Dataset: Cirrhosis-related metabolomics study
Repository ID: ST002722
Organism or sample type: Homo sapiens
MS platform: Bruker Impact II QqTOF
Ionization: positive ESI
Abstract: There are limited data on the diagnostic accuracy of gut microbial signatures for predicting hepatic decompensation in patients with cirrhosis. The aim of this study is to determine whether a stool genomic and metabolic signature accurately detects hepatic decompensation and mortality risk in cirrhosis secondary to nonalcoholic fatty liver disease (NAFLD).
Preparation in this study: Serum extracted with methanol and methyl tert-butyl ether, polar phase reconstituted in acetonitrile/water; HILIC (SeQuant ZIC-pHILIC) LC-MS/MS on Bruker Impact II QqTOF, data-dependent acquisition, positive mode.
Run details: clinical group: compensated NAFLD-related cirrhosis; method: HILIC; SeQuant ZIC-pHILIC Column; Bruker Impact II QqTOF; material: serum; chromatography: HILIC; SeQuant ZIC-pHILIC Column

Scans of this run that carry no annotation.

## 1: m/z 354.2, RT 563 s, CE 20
```text
#1 m/z 85.0 intensidad 12
#2 m/z 86.1 intensidad 29
#3 m/z 97.0 intensidad 8
#4 m/z 103.1 intensidad 25
#5 m/z 130.1 intensidad 62
#6 m/z 131.1 intensidad 9
#7 m/z 132.1 intensidad 46
#8 m/z 144.1 intensidad 35
#9 m/z 162.1 intensidad 10
#10 m/z 180.1 intensidad 7
#11 m/z 205.1 intensidad 7
#12 m/z 223.1 intensidad 100
#13 m/z 224.1 intensidad 9
#14 m/z 225.1 intensidad 7
```

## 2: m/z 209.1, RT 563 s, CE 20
```text
#1 m/z 72.1 intensidad 28
#2 m/z 74.0 intensidad 38
#3 m/z 90.1 intensidad 34
#4 m/z 94.1 intensidad 100
#5 m/z 99.0 intensidad 20
#6 m/z 118.1 intensidad 50
#7 m/z 120.0 intensidad 55
#8 m/z 123.0 intensidad 36
#9 m/z 132.0 intensidad 15
#10 m/z 136.1 intensidad 54
#11 m/z 146.1 intensidad 66
#12 m/z 150.1 intensidad 15
#13 m/z 174.1 intensidad 18
#14 m/z 192.1 intensidad 42
```

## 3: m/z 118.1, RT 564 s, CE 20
```text
#1 m/z 70.1 intensidad 12
#2 m/z 71.1 intensidad 2
#3 m/z 72.1 intensidad 100
#4 m/z 73.1 intensidad 5
#5 m/z 91.1 intensidad 1
#6 m/z 103.1 intensidad 2
#7 m/z 116.1 intensidad 1
#8 m/z 118.1 intensidad 7
```

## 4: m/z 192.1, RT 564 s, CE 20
```text
#1 m/z 69.1 intensidad 8
#2 m/z 86.1 intensidad 100
#3 m/z 87.1 intensidad 6
#4 m/z 132.1 intensidad 33
#5 m/z 146.1 intensidad 7
```

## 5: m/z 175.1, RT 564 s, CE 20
```text
#1 m/z 69.1 intensidad 6
#2 m/z 70.1 intensidad 100
#3 m/z 71.1 intensidad 7
#4 m/z 72.1 intensidad 17
#5 m/z 86.1 intensidad 42
#6 m/z 112.1 intensidad 54
#7 m/z 113.1 intensidad 4
#8 m/z 116.1 intensidad 9
#9 m/z 118.1 intensidad 13
#10 m/z 132.1 intensidad 13
#11 m/z 175.1 intensidad 5
```

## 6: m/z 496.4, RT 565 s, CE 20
```text
#1 m/z 86.1 intensidad 5
#2 m/z 104.1 intensidad 47
#3 m/z 105.1 intensidad 2
#4 m/z 125.0 intensidad 1
#5 m/z 130.1 intensidad 3
#6 m/z 132.1 intensidad 12
#7 m/z 184.1 intensidad 49
#8 m/z 185.1 intensidad 2
#9 m/z 258.1 intensidad 2
#10 m/z 313.3 intensidad 2
#11 m/z 478.3 intensidad 4
#12 m/z 479.3 intensidad 1
#13 m/z 496.3 intensidad 100
```

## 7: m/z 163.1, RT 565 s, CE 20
```text
#1 m/z 93.1 intensidad 5
#2 m/z 103.1 intensidad 27
#3 m/z 120.1 intensidad 100
```

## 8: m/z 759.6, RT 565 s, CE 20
```text
#1 m/z 184.1 intensidad 100
#2 m/z 185.1 intensidad 6
#3 m/z 205.1 intensidad 3
#4 m/z 391.1 intensidad 3
#5 m/z 757.6 intensidad 3
#6 m/z 759.6 intensidad 51
```

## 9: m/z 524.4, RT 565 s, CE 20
```text
#1 m/z 86.1 intensidad 2
#2 m/z 104.1 intensidad 45
#3 m/z 105.1 intensidad 2
#4 m/z 118.1 intensidad 2
#5 m/z 184.1 intensidad 48
#6 m/z 185.1 intensidad 2
#7 m/z 258.1 intensidad 1
#8 m/z 341.3 intensidad 1
#9 m/z 506.4 intensidad 4
#10 m/z 507.4 intensidad 1
#11 m/z 522.4 intensidad 12
#12 m/z 524.4 intensidad 100
```

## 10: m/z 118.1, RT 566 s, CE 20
```text
#1 m/z 72.1 intensidad 100
#2 m/z 73.1 intensidad 5
#3 m/z 118.1 intensidad 1
```

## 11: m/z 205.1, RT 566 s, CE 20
```text
#1 m/z 115.1 intensidad 9
#2 m/z 118.1 intensidad 81
#3 m/z 119.1 intensidad 7
#4 m/z 130.1 intensidad 11
#5 m/z 132.1 intensidad 22
#6 m/z 142.1 intensidad 9
#7 m/z 143.1 intensidad 21
#8 m/z 144.1 intensidad 32
#9 m/z 146.1 intensidad 100
#10 m/z 147.1 intensidad 8
#11 m/z 159.1 intensidad 18
#12 m/z 170.1 intensidad 12
#13 m/z 188.1 intensidad 99
#14 m/z 189.1 intensidad 15
```

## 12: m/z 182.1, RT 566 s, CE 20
```text
#1 m/z 91.1 intensidad 75
#2 m/z 92.1 intensidad 6
#3 m/z 95.1 intensidad 34
#4 m/z 107.1 intensidad 5
#5 m/z 118.1 intensidad 3
#6 m/z 119.1 intensidad 43
#7 m/z 120.1 intensidad 4
#8 m/z 123.0 intensidad 58
#9 m/z 124.1 intensidad 4
#10 m/z 136.1 intensidad 100
#11 m/z 137.1 intensidad 10
#12 m/z 147.0 intensidad 13
#13 m/z 165.1 intensidad 29
#14 m/z 182.1 intensidad 4
```

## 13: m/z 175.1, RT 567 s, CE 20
```text
#1 m/z 69.1 intensidad 2
#2 m/z 70.1 intensidad 100
#3 m/z 71.1 intensidad 5
#4 m/z 72.1 intensidad 31
#5 m/z 84.1 intensidad 6
#6 m/z 86.1 intensidad 17
#7 m/z 112.1 intensidad 58
#8 m/z 113.1 intensidad 4
#9 m/z 115.1 intensidad 2
#10 m/z 116.1 intensidad 11
#11 m/z 118.1 intensidad 18
#12 m/z 132.1 intensidad 8
#13 m/z 175.1 intensidad 3
```

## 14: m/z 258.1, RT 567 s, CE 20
```text
#1 m/z 71.1 intensidad 1
#2 m/z 86.1 intensidad 21
#3 m/z 87.1 intensidad 1
#4 m/z 99.0 intensidad 3
#5 m/z 104.1 intensidad 100
#6 m/z 105.1 intensidad 6
#7 m/z 125.0 intensidad 29
#8 m/z 166.1 intensidad 2
#9 m/z 184.1 intensidad 13
#10 m/z 258.1 intensidad 25
```

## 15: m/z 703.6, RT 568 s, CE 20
```text
#1 m/z 184.1 intensidad 100
#2 m/z 185.1 intensidad 5
#3 m/z 701.6 intensidad 8
#4 m/z 703.6 intensidad 46
```

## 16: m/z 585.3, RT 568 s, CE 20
```text
#1 m/z 285.1 intensidad 9
#2 m/z 286.1 intensidad 4
#3 m/z 287.1 intensidad 4
#4 m/z 299.1 intensidad 12
#5 m/z 300.1 intensidad 3
#6 m/z 568.3 intensidad 19
#7 m/z 569.3 intensidad 6
#8 m/z 583.3 intensidad 4
#9 m/z 585.3 intensidad 100
```

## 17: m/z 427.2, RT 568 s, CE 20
```text
#1 m/z 85.0 intensidad 42
#2 m/z 118.1 intensidad 10
#3 m/z 188.1 intensidad 78
#4 m/z 189.1 intensidad 8
#5 m/z 205.1 intensidad 100
#6 m/z 206.1 intensidad 12
#7 m/z 223.1 intensidad 18
#8 m/z 313.3 intensidad 10
#9 m/z 393.2 intensidad 7
#10 m/z 425.4 intensidad 6
#11 m/z 427.4 intensidad 13
```

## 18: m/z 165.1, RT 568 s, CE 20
```text
#1 m/z 74.0 intensidad 6
#2 m/z 77.0 intensidad 11
#3 m/z 91.1 intensidad 37
#4 m/z 95.1 intensidad 95
#5 m/z 103.1 intensidad 33
#6 m/z 105.0 intensidad 21
#7 m/z 107.1 intensidad 6
#8 m/z 119.1 intensidad 47
#9 m/z 120.1 intensidad 100
#10 m/z 121.1 intensidad 8
#11 m/z 123.0 intensidad 97
#12 m/z 124.1 intensidad 9
#13 m/z 147.1 intensidad 10
#14 m/z 149.1 intensidad 7
```

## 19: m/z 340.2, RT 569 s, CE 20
```text
#1 m/z 72.1 intensidad 28
#2 m/z 85.0 intensidad 53
#3 m/z 103.1 intensidad 20
#4 m/z 118.1 intensidad 62
#5 m/z 127.1 intensidad 13
#6 m/z 144.1 intensidad 38
#7 m/z 212.1 intensidad 72
#8 m/z 223.1 intensidad 100
```

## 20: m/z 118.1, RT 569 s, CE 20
```text
#1 m/z 72.1 intensidad 100
#2 m/z 73.1 intensidad 5
#3 m/z 118.1 intensidad 1
```

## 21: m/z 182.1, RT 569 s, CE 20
```text
#1 m/z 91.1 intensidad 66
#2 m/z 92.1 intensidad 6
#3 m/z 95.1 intensidad 24
#4 m/z 103.1 intensidad 3
#5 m/z 107.1 intensidad 4
#6 m/z 118.1 intensidad 3
#7 m/z 119.1 intensidad 39
#8 m/z 120.1 intensidad 4
#9 m/z 123.0 intensidad 51
#10 m/z 124.1 intensidad 3
#11 m/z 136.1 intensidad 100
#12 m/z 137.1 intensidad 10
#13 m/z 147.0 intensidad 13
#14 m/z 165.1 intensidad 22
```

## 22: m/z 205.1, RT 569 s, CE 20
```text
#1 m/z 115.1 intensidad 8
#2 m/z 118.1 intensidad 75
#3 m/z 119.1 intensidad 8
#4 m/z 130.1 intensidad 10
#5 m/z 132.1 intensidad 20
#6 m/z 142.1 intensidad 11
#7 m/z 143.1 intensidad 17
#8 m/z 144.1 intensidad 32
#9 m/z 146.1 intensidad 93
#10 m/z 147.1 intensidad 9
#11 m/z 159.1 intensidad 17
#12 m/z 170.1 intensidad 10
#13 m/z 188.1 intensidad 100
#14 m/z 189.1 intensidad 12
```

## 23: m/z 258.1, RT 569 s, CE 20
```text
#1 m/z 71.1 intensidad 1
#2 m/z 86.1 intensidad 19
#3 m/z 99.0 intensidad 2
#4 m/z 104.1 intensidad 100
#5 m/z 105.1 intensidad 6
#6 m/z 125.0 intensidad 28
#7 m/z 166.1 intensidad 3
#8 m/z 184.1 intensidad 11
#9 m/z 258.1 intensidad 26
```

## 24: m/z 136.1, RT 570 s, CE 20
```text
#1 m/z 65.0 intensidad 12
#2 m/z 74.0 intensidad 2
#3 m/z 86.1 intensidad 2
#4 m/z 91.1 intensidad 100
#5 m/z 92.1 intensidad 6
#6 m/z 94.0 intensidad 2
#7 m/z 105.0 intensidad 2
#8 m/z 107.1 intensidad 13
#9 m/z 109.1 intensidad 2
#10 m/z 117.1 intensidad 2
#11 m/z 118.1 intensidad 3
#12 m/z 119.1 intensidad 21
#13 m/z 120.1 intensidad 1
#14 m/z 136.1 intensidad 20
```

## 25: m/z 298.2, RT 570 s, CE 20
```text
#1 m/z 72.1 intensidad 57
#2 m/z 73.1 intensidad 3
#3 m/z 118.1 intensidad 100
#4 m/z 119.1 intensidad 5
#5 m/z 123.0 intensidad 1
#6 m/z 136.1 intensidad 4
#7 m/z 165.1 intensidad 3
#8 m/z 182.1 intensidad 6
```

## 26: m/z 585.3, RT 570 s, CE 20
```text
#1 m/z 285.1 intensidad 11
#2 m/z 286.1 intensidad 4
#3 m/z 287.1 intensidad 4
#4 m/z 299.1 intensidad 12
#5 m/z 300.2 intensidad 4
#6 m/z 301.2 intensidad 2
#7 m/z 568.3 intensidad 19
#8 m/z 569.3 intensidad 6
#9 m/z 570.3 intensidad 2
#10 m/z 583.3 intensidad 3
#11 m/z 585.3 intensidad 100
```

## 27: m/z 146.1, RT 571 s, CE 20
```text
#1 m/z 64.9 intensidad 10
#2 m/z 65.0 intensidad 11
#3 m/z 84.1 intensidad 13
#4 m/z 85.0 intensidad 14
#5 m/z 91.1 intensidad 77
#6 m/z 117.1 intensidad 27
#7 m/z 118.1 intensidad 100
#8 m/z 119.1 intensidad 33
#9 m/z 122.0 intensidad 26
#10 m/z 124.0 intensidad 12
#11 m/z 132.0 intensidad 9
#12 m/z 144.1 intensidad 31
#13 m/z 146.1 intensidad 19
#14 m/z 146.1 intensidad 11
```

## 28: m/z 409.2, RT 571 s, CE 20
```text
#1 m/z 132.1 intensidad 2
#2 m/z 144.1 intensidad 1
#3 m/z 146.1 intensidad 6
#4 m/z 159.1 intensidad 3
#5 m/z 188.1 intensidad 100
#6 m/z 189.1 intensidad 11
#7 m/z 205.1 intensidad 90
#8 m/z 206.1 intensidad 11
```

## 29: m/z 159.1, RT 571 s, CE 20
```text
#1 m/z 72.1 intensidad 4
#2 m/z 85.0 intensidad 50
#3 m/z 101.1 intensidad 1
#4 m/z 102.1 intensidad 46
#5 m/z 103.0 intensidad 100
#6 m/z 115.1 intensidad 3
#7 m/z 117.1 intensidad 3
#8 m/z 118.1 intensidad 1
#9 m/z 130.1 intensidad 3
#10 m/z 132.1 intensidad 5
#11 m/z 142.1 intensidad 2
#12 m/z 159.1 intensidad 5
```

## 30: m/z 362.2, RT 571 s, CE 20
```text
#1 m/z 119.1 intensidad 3
#2 m/z 123.0 intensidad 6
#3 m/z 136.1 intensidad 38
#4 m/z 137.1 intensidad 3
#5 m/z 147.0 intensidad 3
#6 m/z 165.1 intensidad 39
#7 m/z 166.1 intensidad 4
#8 m/z 182.1 intensidad 100
#9 m/z 183.1 intensidad 9
```
